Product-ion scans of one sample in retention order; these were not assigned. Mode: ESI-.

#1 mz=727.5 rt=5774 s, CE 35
277.3	23
279.4	19
293.2	22
295.3	77
311.3	23
329.4	16
369.1	17
397.3	14
403.3	17
415.2	14
431.3	20
433.2	22
555.5	18
680.4	14
681.3	100
683.4	19
691.3	16
709.4	22

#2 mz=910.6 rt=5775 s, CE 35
298.2	3
403.4	4
418.6	3
421.4	4
454.2	8
464.6	11
588.7	3
628.7	4
727.7	17
730.4	4
758.5	8
759.4	4
807.6	7
820.5	6
839.6	14
851.0	12
851.6	100
865.7	6

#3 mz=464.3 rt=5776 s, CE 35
140.0	3
403.4	100
404.5	5
421.3	3

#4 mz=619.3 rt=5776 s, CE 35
205.3	1
223.0	5
241.1	25
259.3	13
303.4	100
315.1	42
333.1	3
439.3	42
601.6	1

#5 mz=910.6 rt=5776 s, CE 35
329.2	2
391.1	1
392.9	2
427.1	7
464.4	2
563.4	2
620.7	3
727.4	8
730.7	8
745.5	2
759.4	3
842.3	2
845.7	2
851.5	100
864.2	4
865.0	3
893.4	10

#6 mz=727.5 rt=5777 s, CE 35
277.3	28
279.4	24
293.4	17
294.3	27
295.4	65
311.3	17
313.2	14
369.1	24
431.5	22
447.3	52
449.2	8
555.2	8
562.7	9
589.5	12
680.3	87
681.3	100
682.2	14
689.0	12

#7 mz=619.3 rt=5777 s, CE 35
205.1	3
223.1	4
241.0	31
242.0	11
243.1	3
259.2	2
260.3	6
261.4	2
303.3	45
304.3	100
305.3	8
315.1	38
316.2	18
317.2	4
439.4	20
440.3	55
441.3	8
603.6	4

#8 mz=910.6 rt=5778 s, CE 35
329.6	5
330.6	2
417.5	3
464.3	3
510.0	3
518.4	5
587.6	4
727.6	4
730.9	3
741.5	3
742.4	6
779.6	2
807.4	3
825.5	4
850.4	2
851.5	100
864.2	2
872.9	2

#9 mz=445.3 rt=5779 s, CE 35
163.0	3
281.3	100
353.3	2
388.0	1
388.7	2
427.2	2

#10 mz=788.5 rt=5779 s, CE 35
225.3	1
279.3	100
280.3	24
329.4	32
330.4	8
434.2	1
456.4	1
457.3	4
458.3	8
459.2	2
464.6	1
465.6	1
476.5	1
508.4	9
526.5	24
527.5	6
751.0	1
771.4	3

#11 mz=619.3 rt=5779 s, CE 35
223.0	5
241.1	23
242.0	11
243.1	2
259.1	2
260.3	10
303.3	51
304.3	100
305.3	13
315.2	33
316.1	22
317.1	5
333.2	2
439.3	17
440.3	55
441.3	7
459.4	1
567.6	3

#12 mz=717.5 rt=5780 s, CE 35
270.4	43
271.2	100
281.0	14
283.1	14
294.3	19
367.1	34
369.9	13
421.2	14
424.5	24
445.5	22
480.2	18
517.7	24
586.2	16
656.6	19
673.6	32
681.1	39
682.6	51
699.0	26

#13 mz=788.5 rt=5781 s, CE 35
279.3	100
293.4	1
328.6	1
329.4	30
456.3	7
457.3	11
458.4	10
464.6	3
465.4	4
476.4	1
508.5	8
526.3	22
750.0	2

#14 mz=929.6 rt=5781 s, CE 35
464.3	100
553.5	29
571.3	22
599.1	15
619.5	18
635.4	12
734.2	8
749.7	9
758.0	19
781.8	16
791.5	30
831.4	5
849.8	19
870.5	80
885.8	35
893.3	43

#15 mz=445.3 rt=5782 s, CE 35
162.9	2
281.4	100
388.4	2
401.3	2

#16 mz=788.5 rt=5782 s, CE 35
279.2	100
280.4	27
305.2	2
328.7	2
329.4	27
330.3	7
456.3	2
457.1	2
458.3	5
459.2	2
465.5	2
466.4	2
476.4	2
508.3	6
509.3	2
526.3	19
527.4	3
771.5	2

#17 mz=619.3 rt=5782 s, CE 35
223.0	3
241.0	51
242.1	13
242.9	3
259.2	7
260.3	11
303.2	57
304.3	100
305.2	9
315.1	44
316.1	22
317.2	4
333.2	3
439.3	23
440.2	68
441.4	9
458.1	2
603.5	3

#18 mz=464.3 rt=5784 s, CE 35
140.0	3
403.4	100
404.3	36
421.3	3
422.4	1

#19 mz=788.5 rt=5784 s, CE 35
279.2	100
280.2	1
329.4	31
452.4	1
455.2	3
456.2	9
457.3	15
458.2	12
465.4	3
476.3	2
508.3	9
526.4	23
750.4	2
751.7	5

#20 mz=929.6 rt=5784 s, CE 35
464.5	100
465.3	6
479.1	8
503.0	13
619.2	7
621.5	5
627.5	6
674.1	14
744.7	15
767.6	8
849.5	28
856.5	8
858.2	20
866.3	9
867.0	29
870.5	14
893.5	19
911.6	33

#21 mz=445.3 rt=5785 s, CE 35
163.0	1
281.3	100
388.4	1
390.7	1
399.3	2
427.4	2

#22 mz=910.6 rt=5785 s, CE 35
329.1	19
464.3	1
544.3	4
571.8	2
618.9	15
728.4	13
730.9	7
746.9	7
749.6	5
761.0	7
785.9	5
795.4	8
807.9	2
851.9	47
852.6	100
854.4	7
893.5	11

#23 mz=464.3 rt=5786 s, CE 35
139.9	3
403.4	100
404.4	55
421.5	4
422.4	2

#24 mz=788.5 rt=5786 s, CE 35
279.3	100
293.2	2
329.3	36
455.2	2
456.2	8
457.4	8
458.3	4
465.0	2
465.7	3
476.4	1
508.4	4
526.3	23
619.7	1
749.4	2
750.4	2
751.4	1
752.8	1
770.6	1

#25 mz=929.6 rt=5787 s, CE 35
324.1	25
339.3	5
462.4	7
464.6	100
465.6	10
541.7	6
617.3	20
619.4	22
744.4	15
809.6	8
817.6	7
831.2	15
849.3	33
868.5	6
870.4	12
885.5	11
891.2	12
893.9	20

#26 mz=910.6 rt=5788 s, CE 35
422.8	4
447.4	5
465.5	12
476.4	7
573.2	5
591.6	8
641.6	20
656.2	4
702.8	11
728.4	13
731.6	15
737.4	9
839.5	11
852.6	100
860.8	14
864.8	5
871.7	6
873.8	7

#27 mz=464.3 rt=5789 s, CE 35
139.9	2
403.4	100
404.4	26
421.3	3

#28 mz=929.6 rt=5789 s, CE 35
464.3	54
499.5	31
523.0	34
788.3	100
846.4	35
850.7	56
871.7	14
911.9	17

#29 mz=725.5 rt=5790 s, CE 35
293.3	50
295.2	6
329.4	9
367.1	6
387.5	7
411.0	4
454.4	4
465.3	5
553.6	6
580.3	2
587.5	3
605.5	4
649.0	2
667.5	4
671.6	3
679.3	100
687.8	8
705.0	3

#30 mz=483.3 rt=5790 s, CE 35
153.0	7
183.9	2
223.0	3
241.0	3
281.3	100
282.2	19
283.3	8
327.3	5
408.9	5
413.4	2
415.4	3
421.4	7
439.3	7
445.0	71
446.1	10
447.3	26
465.4	28
466.6	3

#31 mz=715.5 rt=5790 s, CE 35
281.1	51
282.5	28
293.4	14
299.7	9
381.9	17
382.9	16
433.5	8
457.4	8
493.1	17
549.3	10
585.5	10
587.7	15
648.6	24
668.5	14
669.3	7
679.4	13
696.6	100
697.6	65

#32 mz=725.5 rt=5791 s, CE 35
293.3	77
295.4	10
309.6	3
310.4	4
311.4	6
329.4	7
367.2	36
400.8	4
465.4	4
472.6	4
571.7	4
587.3	25
605.7	8
661.0	8
678.6	29
679.4	100
706.9	6
707.5	4

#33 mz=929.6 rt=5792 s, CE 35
345.7	8
398.4	7
403.3	18
443.7	7
450.4	14
464.1	13
465.0	28
788.6	7
838.2	20
850.4	10
870.5	16
871.5	100
880.2	5
886.2	43
886.8	38
894.0	6
894.7	31
912.6	22

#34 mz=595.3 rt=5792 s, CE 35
222.8	3
241.1	44
279.3	100
315.1	40
329.4	2
333.0	5
340.8	2
415.3	36
521.4	2
548.5	3
549.3	15
551.9	4
558.3	4
559.6	5
567.0	3
577.1	6
578.0	2
578.7	3

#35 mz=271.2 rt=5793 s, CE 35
93.0	3
155.1	2
173.0	6
177.2	3
183.4	3
184.9	3
197.1	2
207.1	3
224.2	3
225.2	100
227.2	39
235.0	7
239.5	3
241.6	2
243.2	3
250.8	8
253.2	66
255.0	7

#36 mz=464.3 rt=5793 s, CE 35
140.0	2
403.5	18
404.4	100
405.4	25
422.4	2
449.3	10

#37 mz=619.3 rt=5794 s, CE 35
223.0	3
241.0	31
242.0	1
259.3	11
260.4	1
303.3	100
304.3	23
315.2	46
316.1	3
333.0	1
439.3	46
440.2	10

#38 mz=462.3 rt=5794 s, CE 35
139.9	7
153.0	2
196.0	94
224.2	1
265.3	25
401.3	100
402.4	1
419.5	2
443.2	2
444.5	1
445.4	5
447.3	7

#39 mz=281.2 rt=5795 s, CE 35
111.0	4
183.0	4
197.2	5
219.9	3
221.0	6
223.3	4
224.7	6
237.0	37
237.9	19
239.3	81
244.1	17
246.0	47
261.5	2
263.2	100
264.0	11
265.2	41
266.2	7
272.9	9

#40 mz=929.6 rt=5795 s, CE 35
464.0	20
586.5	100
617.8	15
619.6	24
620.4	8
790.8	65
840.6	42
868.8	58
871.4	77
878.7	8
883.5	27
899.3	39
912.1	68
913.0	22

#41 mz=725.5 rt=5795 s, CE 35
293.3	52
309.3	2
311.5	10
355.4	2
367.3	12
385.3	3
500.9	2
572.0	2
605.5	2
607.3	2
624.3	3
669.8	2
671.4	2
679.3	100
681.1	4
706.1	2
707.0	3
708.7	2

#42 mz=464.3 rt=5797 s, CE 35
140.0	2
403.4	100
404.5	4
421.3	2

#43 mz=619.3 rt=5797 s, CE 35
205.4	1
223.0	4
241.0	22
259.3	11
285.2	1
303.4	100
315.1	35
333.2	4
439.2	47

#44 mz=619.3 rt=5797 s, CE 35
205.2	1
223.0	4
241.1	23
242.1	3
259.3	9
260.3	2
303.3	100
304.4	19
315.1	47
316.2	4
333.1	3
439.2	51
440.2	6
457.4	1

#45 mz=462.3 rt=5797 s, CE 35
135.1	1
139.9	6
196.0	100
208.8	2
265.3	24
401.3	94
418.2	1
419.4	4
426.1	2
443.4	1
444.3	1
445.4	4
447.4	8

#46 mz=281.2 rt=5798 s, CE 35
197.2	5
220.0	5
223.2	5
227.3	6
235.2	6
235.9	9
237.1	51
237.8	18
239.3	94
241.4	8
243.9	42
245.0	43
245.9	100
263.2	78
264.0	6
265.2	36
266.2	31
267.0	7

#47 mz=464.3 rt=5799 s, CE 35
140.0	2
403.3	100
404.5	4
421.4	2

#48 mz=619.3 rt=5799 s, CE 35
223.1	3
241.1	22
259.2	11
303.2	100
315.2	39
333.1	2
439.3	33
457.4	2

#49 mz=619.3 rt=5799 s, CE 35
205.0	1
223.1	4
241.0	26
242.1	3
259.2	9
260.3	3
303.3	100
304.3	19
315.1	45
316.2	3
333.1	2
439.3	53
440.2	13
457.5	2
574.0	1

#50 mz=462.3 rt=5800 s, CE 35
139.9	8
153.0	2
196.1	100
209.1	1
265.4	26
373.2	1
401.3	83
401.9	1
417.5	1
418.5	1
419.3	3
426.2	1
427.2	1
443.6	1
445.3	6
447.4	6

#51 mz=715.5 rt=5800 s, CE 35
281.4	49
295.5	9
315.4	9
353.2	13
431.4	12
432.4	16
492.8	14
505.7	10
522.6	11
602.7	10
648.6	24
668.8	12
670.3	11
678.4	12
679.4	24
696.7	100
697.5	38
699.6	10

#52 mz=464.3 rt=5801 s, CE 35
139.9	2
403.4	100
404.4	4
421.4	3

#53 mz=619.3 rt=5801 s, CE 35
205.1	1
223.0	4
241.1	27
259.3	10
303.3	100
304.0	1
315.2	40
333.3	4
439.2	49
457.3	2

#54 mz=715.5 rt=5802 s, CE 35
281.3	7
293.3	21
329.4	7
363.3	7
431.4	7
539.3	6
587.0	12
595.4	7
597.2	5
635.6	11
648.0	11
659.7	5
668.5	11
669.4	19
677.0	6
696.5	100
697.6	34
699.5	6

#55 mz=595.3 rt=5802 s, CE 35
223.0	2
241.0	25
279.3	100
280.1	3
315.1	34
337.4	2
397.1	2
415.3	38
433.2	3
466.4	2
507.6	2
541.1	2
549.1	7
557.2	4
558.5	1
576.4	2
578.7	2
579.4	2

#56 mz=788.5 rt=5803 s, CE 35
279.2	100
280.3	15
311.2	2
329.3	28
330.3	5
456.2	1
457.4	4
458.3	4
465.4	4
476.4	2
478.5	1
508.3	6
509.3	2
526.4	22
527.5	6
699.1	1
750.5	1

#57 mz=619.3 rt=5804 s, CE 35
205.1	3
222.9	3
241.0	36
242.0	11
243.1	6
259.3	5
260.2	7
303.3	66
304.3	100
305.3	17
315.1	50
316.1	26
317.1	8
333.2	4
439.3	23
440.3	71
441.4	11
577.3	2

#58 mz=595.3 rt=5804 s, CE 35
223.1	3
241.1	30
271.1	2
279.3	100
280.3	2
315.2	32
415.3	23
433.4	3
531.1	6
532.7	2
541.1	5
549.4	3
557.3	2
558.8	2
559.7	2
567.3	2
577.5	5
578.5	2

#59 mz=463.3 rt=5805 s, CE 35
139.9	3
196.0	19
265.3	4
266.4	1
401.3	15
403.3	100
421.4	3
445.1	1
447.3	2

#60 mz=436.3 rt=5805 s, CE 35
140.0	3
153.0	2
196.0	100
239.2	17
240.3	2
254.9	2
307.1	1
375.3	13
377.3	1
378.4	1
391.4	5
393.3	7
400.3	2
404.2	1
417.7	6
418.6	5

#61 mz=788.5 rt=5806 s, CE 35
279.2	100
280.3	19
329.3	35
330.4	5
456.2	2
457.2	3
458.2	7
459.3	2
464.8	2
465.5	2
476.4	1
508.3	4
509.4	2
525.7	2
526.3	20
527.3	4
771.8	2

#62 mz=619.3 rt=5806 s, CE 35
223.0	4
241.0	37
242.0	7
243.1	3
259.3	4
260.2	10
303.3	50
304.3	100
305.4	14
315.1	45
316.1	19
317.1	4
333.3	2
439.3	14
440.3	63
441.3	9
458.3	3
603.5	2

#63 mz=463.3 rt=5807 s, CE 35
140.0	3
196.1	19
197.0	2
265.2	5
401.3	13
403.3	100
421.4	3
447.4	3

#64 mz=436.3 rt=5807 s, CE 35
139.9	5
152.9	2
196.0	100
239.3	19
308.8	4
349.5	1
371.3	2
375.5	12
377.4	2
378.3	4
379.4	5
391.5	7
393.4	14
394.3	3
400.5	2
417.5	1
418.5	13
419.3	1

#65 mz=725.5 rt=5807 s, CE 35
275.2	6
293.3	90
294.3	17
295.3	10
309.1	5
328.3	12
329.3	11
367.4	10
368.4	12
587.5	7
605.4	11
651.5	6
666.2	5
672.5	5
679.3	95
680.3	100
686.3	5
708.3	17

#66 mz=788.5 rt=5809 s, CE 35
279.4	100
311.4	2
329.3	40
434.4	1
455.5	3
456.3	9
457.3	12
458.3	15
465.4	4
476.5	1
508.4	10
526.5	26
742.2	1
749.5	2
750.7	3

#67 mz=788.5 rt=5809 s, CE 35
279.2	100
280.3	19
309.3	1
329.3	35
330.3	5
456.2	2
457.4	3
458.3	7
459.4	2
466.4	2
476.4	3
508.4	9
509.3	2
526.3	22
527.5	9
669.7	1
751.6	2
771.4	3

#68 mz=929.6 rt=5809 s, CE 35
442.4	37
464.3	52
584.4	5
672.6	33
746.7	8
849.5	14
850.6	15
866.0	15
867.6	25
870.3	100
871.5	50
883.1	12
893.7	6

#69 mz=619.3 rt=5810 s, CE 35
223.0	6
241.0	51
242.0	12
243.1	2
259.4	10
260.2	11
261.3	2
303.3	65
304.3	100
305.4	11
315.1	52
316.2	27
317.4	2
334.2	3
439.2	21
440.3	71
441.4	10
602.9	2

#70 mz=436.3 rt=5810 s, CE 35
139.9	5
153.0	4
196.0	100
239.2	20
296.2	1
336.1	2
364.2	2
371.5	3
372.4	2
373.4	2
375.4	10
377.2	3
391.5	3
392.5	10
393.5	9
401.2	1
417.4	4
418.4	5

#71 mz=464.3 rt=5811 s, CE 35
140.0	2
403.4	100
404.4	27
421.3	3

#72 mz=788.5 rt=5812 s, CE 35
279.3	100
329.3	35
441.3	1
455.4	3
456.2	20
457.2	15
458.2	17
464.4	1
465.4	4
476.3	1
508.4	11
526.3	28
664.7	1
701.7	2
750.7	4
751.7	3
752.6	2

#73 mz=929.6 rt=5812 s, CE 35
415.3	13
464.4	39
561.4	21
570.3	12
632.6	58
764.8	22
772.0	9
787.4	65
801.2	27
805.0	14
831.3	11
844.1	58
849.6	78
869.2	50
871.7	96
874.3	65
912.2	100
912.8	13

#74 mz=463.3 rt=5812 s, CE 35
140.0	3
196.0	26
197.1	2
265.4	4
401.3	17
402.4	11
403.4	100
419.5	1
421.4	4
445.3	1
447.4	4

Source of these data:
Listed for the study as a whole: food metagenome, blank sample
MS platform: LTQ-FT (Thermo Fisher Scientific)
Run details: food: Pork hum; organism: food metagenome
Title: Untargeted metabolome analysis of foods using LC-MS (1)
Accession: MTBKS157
